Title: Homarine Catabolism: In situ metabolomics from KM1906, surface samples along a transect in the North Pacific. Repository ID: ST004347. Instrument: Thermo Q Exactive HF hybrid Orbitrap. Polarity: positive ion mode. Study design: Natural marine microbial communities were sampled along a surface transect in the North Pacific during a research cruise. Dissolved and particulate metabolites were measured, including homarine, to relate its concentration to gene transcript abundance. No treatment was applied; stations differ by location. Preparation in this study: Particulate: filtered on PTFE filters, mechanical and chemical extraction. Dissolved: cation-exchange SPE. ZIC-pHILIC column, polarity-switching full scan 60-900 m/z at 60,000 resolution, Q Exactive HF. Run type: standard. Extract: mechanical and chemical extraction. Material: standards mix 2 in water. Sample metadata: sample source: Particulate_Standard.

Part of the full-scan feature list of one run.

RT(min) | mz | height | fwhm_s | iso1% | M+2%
9.15 | 425.084 | 5.9e4 | 22 | - | -
9.15 | 189.113 | 4.7e4 | 12 | - | -
9.15 | 128.071 | 3.9e4 | 30 | - | -
9.15 | 193.083 | 3.0e4 | 12 | - | -
9.16 | 347.107 | 1.5e5 | 17 | - | -
9.16 | 324.165 | 8.2e4 | 20 | - | -
9.16 | 248.170 | 4.8e4 | 16 | - | -
9.16 | 315.301 | 4.3e4 | 9 | - | -
9.18 | 119.069 | 1.8e5 | 156 | - | -
9.18 | 95.050 | 9.0e4 | 12 | - | -
9.18 | 589.173 | 7.4e4 | 17 | - | -
9.18 | 479.080 | 5.9e4 | 19 | - | -
9.18 | 217.089 | 5.4e4 | 35 | - | -
9.18 | 329.157 | 5.2e4 | 12 | - | -
9.18 | 127.021 | 3.2e4 | 4 | - | -
9.19 | 115.095 | 5.3e4 | 17 | - | -
9.19 | 348.070 | 4.7e4 | 15 | - | -
9.19 | 108.045 | 4.4e4 | 5 | - | -
9.19 | 91.042 | 4.2e4 | 13 | - | -
9.19 | 360.180 | 4.0e4 | 9 | - | -
9.19 | 187.144 | 3.8e4 | 16 | - | -
9.21 | 110.035 | 7.4e4 | 16 | - | -
9.21 | 439.101 | 7.1e4 | 14 | - | -
9.21 | 313.000 | 7.0e4 | 21 | - | -
9.21 | 271.274 | 5.3e4 | 19 | - | -
9.21 | 251.985 | 5.2e4 | 32 | - | -
9.21 | 102.128 | 4.4e4 | 11 | - | -
9.21 | 151.097 | 4.0e4 | 25 | - | -
9.21 | 111.056 | 3.5e4 | 5 | - | -
9.21 | 144.138 | 2.9e4 | 6 | - | -
9.22 | 279.159 | 6.9e4 | 46 | - | -
9.22 | 231.046 | 6.3e4 | 11 | - | -
9.22 | 388.073 | 4.7e4 | 15 | - | -
9.22 | 323.057 | 4.3e4 | 22 | - | -
9.22 | 103.087 | 3.3e4 | 7 | - | -
9.24 | 343.154 | 6.1e4 | 52 | - | -
9.24 | 535.090 | 5.0e4 | 23 | - | -
9.24 | 116.002 | 4.7e4 | 41 | - | -
9.24 | 199.180 | 4.4e4 | 7 | - | -
9.25 | 405.072 | 8.7e4 | 24 | - | -
9.25 | 226.108 | 5.3e4 | 14 | - | -
9.25 | 199.169 | 4.3e4 | 29 | - | -
9.25 | 112.076 | 3.3e4 | 8 | - | -
9.25 | 262.352 | 3.0e4 | 9 | - | -
9.27 | 314.033 | 6.3e4 | 13 | - | -
9.27 | 187.079 | 3.5e4 | 6 | - | -
9.27 | 83.038 | 3.5e4 | 8 | - | -
9.28 | 127.073 | 1.7e5 | 24 | - | -
9.28 | 230.248 | 5.5e4 | 33 | - | -
9.28 | 84.064 | 5.0e4 | 5 | - | -
9.28 | 90.055 | 4.9e4 | 13 | - | -
9.28 | 125.020 | 4.5e4 | 5 | - | -
9.28 | 198.185 | 4.0e4 | 5 | - | -
9.28 | 195.122 | 3.2e4 | 7 | - | -
9.30 | 126.041 | 5.7e4 | 72 | - | -
9.31 | 229.105 | 1.8e5 | 15 | - | -
9.31 | 180.159 | 6.1e4 | 40 | - | -
9.31 | 392.288 | 4.8e4 | 7 | - | -
9.33 | 157.029 | 7.9e4 | 13 | - | -
9.33 | 232.042 | 7.6e4 | 20 | - | -
9.33 | 251.037 | 5.7e4 | 9 | - | -
9.33 | 290.269 | 5.6e4 | 8 | - | -
9.34 | 189.018 | 1.8e5 | 21 | - | -
9.34 | 148.004 | 1.6e5 | 17 | - | -
9.34 | 95.050 | 5.6e4 | 6 | - | -
9.34 | 129.102 | 4.4e4 | 8 | - | -
9.36 | 368.098 | 8.3e4 | 59 | - | -
9.36 | 142.055 | 6.0e4 | 21 | - | -
9.36 | 118.123 | 4.7e4 | 8 | - | -
9.36 | 213.094 | 4.5e4 | 28 | - | -
9.37 | 96.081 | 9.7e4 | 9 | - | -
9.37 | 334.150 | 8.4e4 | 10 | - | -
9.37 | 246.022 | 6.8e4 | 13 | - | -
9.39 | 199.041 | 6.9e4 | 54 | - | -
9.39 | 311.074 | 6.3e4 | 9 | - | -
9.42 | 111.039 | 1.6e5 | 41 | - | -
9.43 | 155.982 | 9.1e4 | 38 | - | -
9.45 | 102.092 | 1.5e5 | 46 | - | -
9.46 | 183.028 | 1.4e5 | 14 | - | -
9.47 | 145.082 | 1.8e5 | 18 | - | -
9.47 | 128.071 | 1.0e5 | 4 | - | -
9.49 | 70.066 | 1.8e5 | 10 | - | -
9.49 | 227.259 | 1.8e5 | 8 | - | -
9.49 | 149.060 | 1.3e5 | 21 | - | -
9.50 | 142.955 | 1.8e5 | 16 | - | -
9.50 | 88.049 | 1.1e5 | 8 | - | -
9.52 | 263.112 | 1.8e5 | 15 | - | -
9.52 | 80.050 | 1.6e5 | 15 | - | -
9.52 | 165.064 | 1.5e5 | 19 | - | -
9.52 | 93.022 | 1.1e5 | 12 | - | -
9.53 | 95.061 | 1.5e5 | 14 | - | -
9.53 | 452.119 | 1.4e5 | 13 | - | -
9.53 | 134.109 | 1.3e5 | 14 | - | -
9.53 | 284.044 | 1.0e5 | 8 | - | -
9.55 | 60.058 | 1.2e5 | 40 | - | -
9.56 | 245.082 | 1.4e5 | 12 | - | -
9.56 | 170.092 | 1.2e5 | 19 | - | -
9.56 | 91.030 | 1.1e5 | 11 | - | -
9.58 | 251.132 | 1.3e5 | 14 | - | -
9.59 | 382.130 | 1.2e5 | 15 | - | -
9.63 | 223.977 | 1.8e5 | 342 | - | -
9.63 | 115.123 | 1.4e5 | 14 | - | -
9.63 | 94.066 | 1.1e5 | 33 | - | -
9.64 | 106.087 | 1.6e5 | 156 | - | -
9.64 | 84.045 | 1.6e5 | 25 | - | -
9.64 | 112.051 | 1.2e5 | 39 | - | -
9.64 | 139.123 | 9.3e4 | 21 | - | -
9.64 | 97.040 | 6.6e4 | 25 | - | -
9.65 | 207.069 | 1.8e5 | 16 | - | -
9.65 | 313.143 | 1.3e5 | 121 | - | -
9.67 | 163.076 | 1.4e5 | 9 | - | -
9.67 | 136.062 | 9.1e4 | 9 | - | -
9.67 | 236.149 | 8.7e4 | 14 | - | -
9.70 | 95.049 | 1.1e5 | 10 | - | -
9.70 | 128.071 | 1.1e5 | 12 | - | -
9.70 | 126.055 | 1.0e5 | 22 | - | -
9.70 | 132.077 | 8.5e4 | 91 | - | -
9.70 | 96.081 | 7.7e4 | 74 | - | -
9.70 | 140.038 | 5.9e4 | 5 | - | -
9.72 | 191.092 | 1.3e5 | 11 | - | -
9.72 | 202.180 | 1.1e5 | 39 | - | -
9.72 | 73.029 | 9.6e4 | 15 | - | -
9.72 | 382.130 | 8.3e4 | 22 | - | -
9.72 | 157.134 | 7.0e4 | 9 | - | -
9.72 | 290.049 | 6.9e4 | 6 | - | -
9.72 | 102.055 | 6.1e4 | 12 | - | -
9.73 | 463.133 | 8.0e4 | 8 | - | -
9.73 | 139.050 | 5.2e4 | 23 | - | -
9.75 | 450.077 | 1.3e5 | 16 | - | -
9.75 | 339.264 | 7.9e4 | 84 | - | -
9.75 | 73.077 | 6.3e4 | 7 | - | -
9.75 | 105.034 | 4.8e4 | 9 | - | -
9.75 | 159.030 | 4.3e4 | 8 | - | -
9.76 | 343.154 | 5.6e4 | 14 | - | -
9.78 | 111.056 | 4.2e4 | 9 | - | -
9.79 | 354.099 | 7.7e4 | 27 | - | -
9.79 | 84.064 | 6.2e4 | 6 | - | -
9.79 | 114.055 | 6.2e4 | 14 | - | -
9.81 | 135.456 | 8.4e4 | 10 | - | -
9.81 | 120.024 | 7.2e4 | 11 | - | -
9.81 | 165.064 | 6.6e4 | 12 | - | -
9.82 | 368.037 | 1.6e5 | 15 | - | -
9.84 | 388.145 | 1.5e5 | 15 | - | -
9.84 | 470.235 | 1.4e5 | 15 | - | -
9.84 | 483.230 | 1.2e5 | 16 | - | -
9.84 | 488.177 | 1.1e5 | 22 | - | -
9.84 | 353.936 | 9.0e4 | 9 | - | -
9.84 | 528.240 | 8.4e4 | 17 | - | -
9.84 | 174.058 | 7.7e4 | 15 | - | -
9.84 | 180.160 | 5.9e4 | 9 | - | -
9.84 | 244.118 | 4.4e4 | 26 | - | -
9.84 | 236.074 | 4.2e4 | 6 | - | -
9.85 | 105.074 | 1.9e5 | 68 | - | -
9.85 | 95.050 | 9.6e4 | 8 | - | -
9.85 | 97.029 | 9.6e4 | 16 | - | -
9.85 | 443.081 | 7.5e4 | 12 | - | -
9.85 | 424.032 | 5.2e4 | 7 | - | -
9.85 | 355.067 | 5.1e4 | 17 | - | -
9.87 | 134.931 | 5.8e4 | 7 | - | -
9.87 | 274.138 | 5.7e4 | 13 | - | -
9.87 | 399.109 | 5.7e4 | 24 | - | -
9.87 | 221.062 | 5.6e4 | 11 | - | -
9.87 | 62.019 | 5.3e4 | 11 | - | -
9.87 | 127.039 | 5.2e4 | 14 | - | -
9.87 | 61.011 | 4.5e4 | 13 | - | -
9.87 | 103.087 | 4.0e4 | 15 | - | -
9.87 | 125.108 | 3.5e4 | 16 | - | -
9.88 | 156.048 | 1.5e5 | 21 | - | -
9.88 | 202.053 | 1.3e5 | 21 | - | -
9.88 | 110.060 | 9.9e4 | 24 | - | -
9.88 | 134.641 | 9.6e4 | 16 | - | -
9.88 | 75.100 | 9.2e4 | 91 | - | -
9.88 | 199.181 | 6.3e4 | 14 | - | -
9.88 | 89.072 | 5.7e4 | 67 | - | -
9.88 | 299.059 | 5.2e4 | 6 | - | -
9.88 | 135.163 | 4.9e4 | 8 | - | -
9.88 | 98.061 | 3.9e4 | 16 | - | -
9.88 | 172.153 | 3.8e4 | 8 | - | -
9.88 | 108.045 | 3.5e4 | 6 | - | -
9.90 | 301.169 | 1.0e5 | 14 | - | -
9.90 | 88.051 | 4.4e4 | 9 | - | -
9.90 | 531.190 | 4.3e4 | 8 | - | -
9.91 | 134.081 | 5.4e4 | 17 | - | -
9.91 | 198.185 | 4.4e4 | 16 | - | -
9.91 | 122.097 | 3.8e4 | 41 | - | -
9.93 | 91.055 | 1.0e5 | 31 | - | -
9.93 | 284.197 | 6.3e4 | 48 | - | -
9.93 | 75.045 | 4.7e4 | 19 | - | -
9.94 | 85.029 | 1.5e5 | 15 | - | -
9.94 | 318.103 | 1.4e5 | 14 | - | -
9.94 | 316.160 | 1.3e5 | 14 | - | -
9.94 | 261.116 | 1.1e5 | 15 | - | -
9.94 | 216.095 | 6.8e4 | 24 | - | -
9.94 | 230.140 | 5.5e4 | 10 | - | -
9.94 | 213.094 | 3.5e4 | 11 | - | -
9.96 | 344.156 | 1.1e5 | 10 | - | -
9.96 | 290.269 | 5.5e4 | 95 | - | -
9.96 | 240.142 | 4.7e4 | 9 | - | -
9.97 | 145.050 | 6.8e4 | 12 | - | -
9.97 | 230.248 | 4.2e4 | 89 | - | -
